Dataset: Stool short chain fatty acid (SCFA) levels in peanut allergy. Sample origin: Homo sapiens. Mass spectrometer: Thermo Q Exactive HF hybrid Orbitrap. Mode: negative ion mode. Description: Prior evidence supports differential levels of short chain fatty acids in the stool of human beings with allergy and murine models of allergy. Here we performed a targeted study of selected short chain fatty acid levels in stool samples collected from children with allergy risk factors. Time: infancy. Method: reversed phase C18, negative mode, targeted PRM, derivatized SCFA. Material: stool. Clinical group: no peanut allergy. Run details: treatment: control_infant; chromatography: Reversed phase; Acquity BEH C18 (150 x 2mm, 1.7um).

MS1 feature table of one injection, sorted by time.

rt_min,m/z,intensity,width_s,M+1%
8.24,324.014,1.2e4,2,-
8.24,242.875,8.8e3,5,-
8.24,402.899,7.9e3,3,-
8.25,261.066,2.6e4,1,-
8.25,196.946,1.8e4,41,-
8.25,170.941,1.7e4,3,-
8.25,339.127,1.1e4,2,-
8.25,463.896,8.3e3,18,-
8.25,488.829,7.3e3,55,-
8.25,322.974,7.0e3,2,-
8.25,206.093,6.3e3,2,-
8.26,294.110,1.1e4,2,-
8.26,318.875,9.9e3,2,-
8.26,323.901,9.4e3,6,-
8.26,385.939,8.5e3,13,-
8.26,210.937,8.3e3,9,-
8.26,162.893,8.2e3,44,-
8.26,274.960,8.1e3,9,-
8.26,182.921,7.8e3,16,-
8.26,259.119,5.3e3,9,-
8.26,302.899,1.8e4,63,-
8.26,250.145,1.1e4,59,-
8.26,168.029,1.1e4,5,-
8.26,305.918,8.6e3,42,-
8.26,244.985,8.4e3,14,-
8.26,154.014,7.2e3,9,-
8.26,183.027,7.2e3,5,-
8.26,168.948,6.3e3,61,-
8.27,291.884,1.2e4,60,-
8.27,309.857,1.1e4,2,-
8.27,327.974,1.0e4,59,-
8.27,187.934,9.4e3,9,-
8.27,356.924,8.7e3,33,-
8.27,153.932,7.1e3,2,-
8.27,240.911,6.8e3,9,-
8.27,287.906,6.6e3,32,-
8.27,369.861,6.5e3,2,-
8.27,199.939,6.4e3,36,-
8.27,290.903,5.4e3,16,-
8.27,301.918,1.4e4,61,-
8.27,196.921,1.1e4,34,-
8.27,179.902,5.9e3,17,-
8.27,226.899,5.9e3,4,-
8.27,243.956,5.7e3,6,-
8.27,267.887,5.2e3,19,-
8.27,182.896,4.9e3,3,-
8.28,342.948,1.2e4,59,-
8.28,299.132,8.0e3,7,-
8.28,288.901,6.0e3,14,-
8.29,293.885,1.6e4,60,-
8.29,297.901,1.1e4,61,-
8.29,437.849,6.4e3,59,-
8.29,297.080,5.7e3,3,-
8.29,162.838,5.5e3,19,-
8.29,169.050,4.8e3,17,-
8.30,248.887,6.5e3,12,-
8.30,283.101,5.7e3,6,-
8.30,152.925,1.6e4,62,-
8.31,230.900,1.2e4,60,-
8.31,244.948,9.2e3,60,-
8.31,328.895,6.4e3,10,-
8.31,391.045,4.7e3,6,-
8.31,163.897,2.1e4,59,-
8.31,222.886,9.4e3,39,-
8.31,339.908,9.1e3,59,-
8.31,316.906,9.1e3,26,-
8.31,154.990,8.1e3,60,-
8.31,190.904,6.4e3,22,-
8.31,417.925,4.9e3,6,-
8.31,360.858,4.8e3,3,-
8.31,271.155,4.7e3,3,-
8.32,174.914,1.3e4,6,-
8.32,235.861,9.5e3,11,-
8.32,166.926,6.6e3,10,-
8.32,215.092,6.3e3,58,-
8.32,160.841,6.0e3,14,-
8.32,351.901,5.2e3,3,-
8.32,253.955,1.4e4,61,-
8.33,362.903,5.4e3,5,-
8.33,231.087,5.1e3,5,-
8.33,239.935,4.8e3,4,-
8.33,222.915,1.3e4,38,-
8.33,393.082,1.2e4,3,-
8.33,257.065,1.1e4,7,-
8.33,214.107,7.7e3,37,-
8.33,166.014,6.7e3,32,-
8.33,201.932,5.8e3,55,-
8.34,273.919,1.0e4,59,-
8.34,317.892,7.1e3,59,-
8.34,207.918,5.2e3,6,-
8.34,297.117,1.6e4,6,-
8.34,265.851,1.4e4,61,-
8.34,180.899,1.3e4,53,-
8.34,335.897,5.2e3,4,-
8.34,316.071,5.0e3,1,-
8.34,271.155,4.8e3,3,-
8.34,343.894,4.7e3,6,-
8.35,248.068,2.2e4,4,-
8.35,181.931,5.3e3,11,-
8.35,307.856,5.0e3,4,-
8.35,215.926,4.9e3,10,-
8.35,266.924,2.5e4,69,-
8.35,286.908,9.0e3,60,-
8.35,171.102,9.0e3,42,-
8.35,233.947,8.6e3,60,-
8.35,325.862,8.6e3,59,-
8.35,365.889,7.1e3,7,-
8.35,343.090,6.9e3,3,-
8.35,245.103,4.8e3,3,-
8.36,294.110,1.1e4,4,-
8.37,323.057,1.9e4,9,-
8.37,279.955,8.6e3,58,-
8.37,387.115,5.8e3,11,-
8.37,385.880,4.7e3,8,-
8.37,309.870,7.5e3,59,-
8.37,198.079,6.8e3,38,-
8.37,255.033,6.1e3,18,-
8.37,215.129,4.7e3,5,-
8.38,207.066,9.6e3,10,-
8.38,345.155,8.8e3,11,-
8.38,182.988,7.9e3,41,-
8.38,229.108,1.1e4,27,-
8.38,349.177,8.4e3,2,-
8.38,261.059,8.3e3,7,-
8.38,190.888,6.0e3,43,-
8.39,369.138,5.7e3,11,-
8.39,377.867,5.1e3,7,-
8.39,247.924,1.4e4,59,-
8.39,363.870,6.7e3,59,-
8.40,257.140,1.3e4,7,-
8.40,366.875,5.4e3,8,-
8.40,462.880,5.2e3,9,-
8.41,356.162,5.7e3,3,-
8.41,425.126,7.3e3,18,-
8.41,181.937,7.1e3,31,-
8.41,183.027,5.6e3,23,-
8.42,358.142,1.4e4,17,-
8.42,341.107,1.0e4,8,-
8.42,234.934,5.2e3,2,-
8.42,241.892,2.0e4,61,-
8.42,226.918,1.5e4,41,-
8.42,209.833,1.2e4,58,-
8.42,259.155,1.1e4,5,-
8.42,321.904,9.7e3,14,-
8.42,316.198,9.1e3,3,-
8.42,282.950,7.6e3,59,-
8.42,227.129,6.4e3,12,-
8.42,222.906,5.3e3,3,-
8.42,417.925,5.3e3,5,-
8.42,219.862,4.8e3,3,-
8.42,321.943,4.7e3,8,-
8.42,189.870,4.7e3,1,-
8.43,385.976,1.3e4,3,-
8.43,409.131,5.1e3,4,-
8.43,179.980,5.0e3,24,-
8.43,234.158,6.7e3,59,-
8.43,239.129,6.3e3,4,-
8.43,365.889,6.1e3,14,-
8.43,259.119,5.3e3,4,-
8.43,401.095,4.7e3,2,-
8.44,171.831,6.4e3,3,-
8.44,273.923,5.1e3,9,-
8.44,179.034,4.8e3,13,-
8.44,316.888,4.9e3,18,-
8.44,273.135,4.9e3,10,-
8.45,390.902,5.7e3,26,-
8.46,180.930,6.1e3,3,-
8.46,171.831,5.9e3,1,-
8.46,197.081,5.3e3,15,-
8.46,229.072,5.1e3,10,-
8.46,322.893,4.7e3,3,-
8.46,185.081,1.0e4,25,-
8.46,238.047,8.7e3,7,-
8.47,358.178,7.5e3,8,-
8.47,328.895,6.1e3,21,-
8.47,224.913,5.0e3,11,-
8.47,199.921,1.0e4,59,-
8.47,180.928,7.4e3,4,-
8.47,160.915,7.3e3,61,-
8.47,391.177,5.9e3,6,-
8.48,353.143,1.3e4,4,-
8.48,174.914,1.3e4,2,-
8.48,254.906,6.0e3,57,-
8.48,411.855,5.1e3,4,-
8.49,243.160,7.3e3,11,-
8.49,369.090,7.2e3,3,-
8.49,244.888,5.4e3,7,-
8.49,351.901,5.3e3,5,-
8.49,450.168,1.6e4,3,-
8.49,271.119,5.2e3,9,-
8.49,345.171,4.9e3,6,-
8.49,239.129,4.8e3,2,-
8.50,411.146,1.8e4,4,-
8.50,396.990,1.1e4,3,-
8.50,398.988,7.1e3,3,-
8.50,171.831,6.5e3,3,-
8.50,436.074,6.5e3,3,-
8.50,204.956,5.8e3,23,-
8.50,414.092,2.4e4,3,23
8.50,265.890,1.6e4,61,-
